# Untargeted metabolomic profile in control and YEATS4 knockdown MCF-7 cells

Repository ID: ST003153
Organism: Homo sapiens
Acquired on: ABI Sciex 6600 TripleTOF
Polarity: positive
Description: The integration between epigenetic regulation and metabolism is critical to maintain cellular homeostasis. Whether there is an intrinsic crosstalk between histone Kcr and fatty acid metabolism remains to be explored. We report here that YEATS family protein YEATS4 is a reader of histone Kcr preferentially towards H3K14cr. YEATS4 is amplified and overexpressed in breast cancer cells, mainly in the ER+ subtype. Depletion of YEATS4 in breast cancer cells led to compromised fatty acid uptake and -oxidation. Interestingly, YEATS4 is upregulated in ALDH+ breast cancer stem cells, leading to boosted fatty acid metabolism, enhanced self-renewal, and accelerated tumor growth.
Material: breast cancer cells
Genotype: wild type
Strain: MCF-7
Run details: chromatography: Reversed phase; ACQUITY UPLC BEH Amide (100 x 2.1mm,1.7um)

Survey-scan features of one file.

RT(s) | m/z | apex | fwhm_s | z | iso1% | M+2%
427 | 304.174 | 2.0e4 | 4 | - | - | -
430 | 444.049 | 2.4e4 | 4 | - | - | -
434 | 234.096 | 3.8e4 | 4 | 1 | 12 | -
434 | 277.114 | 4.8e4 | 3 | - | - | -
434 | 324.073 | 4.7e4 | 7 | - | - | -
434 | 170.064 | 2.7e4 | 17 | 1 | 6 | -
437 | 340.095 | 2.8e4 | 4 | 1 | 11 | -
439 | 329.207 | 3.6e4 | 9 | 1 | 11 | -
439 | 152.062 | 2.1e4 | 8 | 1 | 7 | -
439 | 364.080 | 8.5e4 | 8 | 1 | 10 | 2
443 | 399.161 | 4.4e4 | 9 | 1 | 15 | 5
443 | 351.713 | 2.4e4 | 3 | 2 | 36 | -
444 | 291.141 | 1.0e5 | 7 | 1 | 16 | 2
447 | 335.077 | 1.9e4 | 9 | 1 | 14 | -
449 | 612.156 | 8.7e4 | 5 | - | - | -
449 | 550.150 | 2.3e4 | 4 | 1 | 23 | 10
449 | 612.153 | 7.2e4 | 7 | - | - | -
452 | 263.063 | 2.4e4 | 9 | - | - | -
453 | 405.026 | 2.6e5 | 3 | 1 | 10 | 3
453 | 422.053 | 8.8e4 | 3 | 1 | 14 | -
453 | 603.048 | 3.0e4 | 3 | 1 | 17 | 7
453 | 809.046 | 2.0e4 | 3 | 1 | 33 | -
453 | 598.094 | 1.8e5 | 2 | 1 | 14 | -
453 | 581.064 | 7.1e4 | 4 | 1 | 26 | 8
454 | 764.140 | 2.9e4 | 4 | 1 | 28 | 10
455 | 185.082 | 2.9e5 | 27 | 1 | 16 | -
456 | 286.068 | 2.5e4 | 3 | - | - | -
456 | 322.089 | 2.0e5 | 3 | 1 | 13 | 3
456 | 304.078 | 4.5e4 | 4 | 1 | 15 | -
456 | 527.144 | 3.4e4 | 2 | 1 | 18 | -
456 | 344.073 | 3.1e4 | 2 | 1 | 12 | -
458 | 86.099 | 3.3e4 | 26 | - | - | -
459 | 184.081 | 6.5e6 | 26 | - | - | -
459 | 550.228 | 2.3e4 | 7 | 1 | 20 | -
459 | 367.154 | 9.8e5 | 14 | 1 | 12 | 2
459 | 125.003 | 7.7e4 | 22 | - | - | -
459 | 427.123 | 4.0e4 | 14 | - | - | -
459 | 428.053 | 3.8e4 | 33 | - | - | -
460 | 584.156 | 3.2e4 | 2 | 1 | 28 | 15
460 | 166.068 | 1.8e4 | 23 | - | - | -
462 | 424.119 | 1.3e5 | 3 | 1 | 19 | 6
463 | 98.987 | 2.2e4 | 16 | - | - | -
463 | 206.062 | 5.0e4 | 14 | - | - | -
463 | 183.522 | 1.9e4 | 21 | - | - | -
467 | 1053.819 | 1.6e4 | 2 | 1 | 16 | -
468 | 744.114 | 4.4e4 | 4 | 1 | 26 | 10
469 | 203.157 | 4.1e4 | 10 | 1 | 9 | -
469 | 130.053 | 1.8e4 | 4 | - | - | -
469 | 613.186 | 1.6e6 | 3 | 1 | 21 | 10
469 | 307.096 | 4.1e5 | 3 | 1 | 15 | 1
469 | 484.136 | 3.6e4 | 4 | 1 | 27 | 14
469 | 464.100 | 3.5e4 | 4 | 1 | 26 | -
469 | 635.167 | 3.4e4 | 6 | 1 | 28 | 17
469 | 796.258 | 2.8e4 | 3 | 1 | 32 | 14
470 | 307.598 | 6.2e4 | 6 | - | - | -
472 | 427.121 | 1.8e4 | 9 | - | - | -
473 | 955.659 | 2.6e4 | 3 | - | - | -
473 | 955.536 | 1.8e4 | 3 | 2 | 60 | -
474 | 234.095 | 4.4e4 | 4 | 1 | 12 | -
474 | 123.059 | 2.1e4 | 8 | - | - | -
474 | 611.589 | 4.8e4 | 3 | - | - | -
474 | 611.336 | 4.0e4 | 2 | 2 | 95 | -
474 | 1152.455 | 2.7e4 | 3 | 1 | 51 | 17
474 | 814.782 | 2.6e4 | 3 | 3 | 108 | -
477 | 888.824 | 9.7e4 | 3 | 3 | 130 | -
477 | 637.841 | 2.1e4 | 2 | 2 | 54 | -
477 | 807.466 | 1.8e4 | 3 | 3 | 94 | -
478 | 667.121 | 2.8e4 | 3 | - | - | -
479 | 971.547 | 3.1e4 | 4 | 2 | 61 | -
479 | 437.279 | 3.1e4 | 3 | 2 | 44 | -
479 | 971.421 | 2.9e4 | 3 | 2 | 86 | -
479 | 508.023 | 2.7e4 | 16 | 1 | 22 | -
479 | 863.705 | 2.3e4 | 3 | - | - | -
480 | 375.239 | 7.7e4 | 3 | 1 | 20 | 5
480 | 971.667 | 3.0e4 | 3 | - | - | -
480 | 863.817 | 2.1e4 | 4 | - | - | -
481 | 971.413 | 2.0e4 | 5 | 2 | 129 | -
483 | 948.253 | 5.1e4 | 3 | 2 | 79 | -
483 | 948.503 | 4.8e4 | 3 | - | - | -
483 | 948.007 | 2.5e4 | 3 | 1 | 95 | 3
484 | 262.060 | 2.1e5 | 39 | - | - | -
484 | 247.103 | 2.1e4 | 9 | - | - | -
485 | 242.652 | 4.6e5 | 4 | 2 | 25 | -
485 | 484.296 | 1.6e5 | 4 | 1 | 25 | 4
486 | 705.060 | 5.0e4 | 3 | 3 | 88 | -
487 | 717.898 | 2.1e4 | 3 | 2 | 53 | -
492 | 709.965 | 7.1e4 | 5 | 1 | 3 | -
492 | 709.823 | 6.7e4 | 5 | 1 | 9 | -
492 | 828.127 | 6.0e4 | 5 | 1 | 7 | -
492 | 710.107 | 5.7e4 | 5 | - | - | -
492 | 827.958 | 5.3e4 | 4 | 3 | 100 | -
492 | 828.458 | 4.0e4 | 5 | 1 | 3 | -
492 | 621.344 | 3.4e4 | 5 | - | - | -
492 | 710.395 | 3.1e4 | 5 | - | - | -
492 | 709.677 | 2.8e4 | 5 | 1 | 34 | -
492 | 993.751 | 2.7e4 | 5 | 1 | 6 | -
492 | 621.472 | 2.6e4 | 5 | - | - | -
492 | 710.538 | 2.1e4 | 5 | - | - | -
492 | 993.952 | 2.1e4 | 5 | - | - | -
492 | 710.250 | 4.5e4 | 5 | - | - | -
